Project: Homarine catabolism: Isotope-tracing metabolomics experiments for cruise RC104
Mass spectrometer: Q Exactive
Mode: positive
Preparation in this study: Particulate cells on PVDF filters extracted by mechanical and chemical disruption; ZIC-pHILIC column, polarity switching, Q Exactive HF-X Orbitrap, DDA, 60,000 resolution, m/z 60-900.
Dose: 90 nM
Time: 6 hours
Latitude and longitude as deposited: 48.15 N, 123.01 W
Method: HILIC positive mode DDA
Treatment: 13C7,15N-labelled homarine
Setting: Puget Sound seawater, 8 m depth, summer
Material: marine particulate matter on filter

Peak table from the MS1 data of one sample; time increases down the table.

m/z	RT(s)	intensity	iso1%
221.9204	851	6.9e3	-
96.9578	852	6.2e4	-
199.0415	852	3.4e4	-
340.2675	852	2.3e4	-
229.9499	852	2.1e4	-
346.9499	852	1.9e4	-
405.8832	852	1.2e4	-
434.9296	852	1.1e4	-
161.9989	852	9.9e3	-
289.9583	852	7.2e3	-
263.9104	854	1.0e4	-
249.9581	854	1.0e4	-
684.2555	854	1.0e4	-
186.9610	854	9.4e3	-
163.0754	854	7.8e3	-
261.9461	855	3.5e4	-
260.1508	855	2.5e4	-
200.0423	855	1.1e4	-
122.9700	855	1.1e4	-
95.0495	856	4.2e4	-
236.8971	856	2.1e4	-
260.9121	856	1.9e4	-
273.9396	856	1.5e4	-
188.9234	856	1.4e4	-
236.8936	856	8.5e3	-
194.9404	856	7.6e3	-
220.9901	856	6.9e3	-
268.8933	856	6.7e3	-
128.9536	858	6.0e4	-
94.5463	858	4.3e4	-
344.9554	858	2.2e4	-
144.9275	858	1.2e4	-
285.2001	858	8.1e3	-
188.9416	858	7.4e3	-
141.0221	858	7.1e3	-
186.9441	859	3.9e4	-
220.9196	859	3.8e4	-
136.9499	859	2.2e4	-
283.9540	859	1.6e4	-
450.9071	859	1.3e4	-
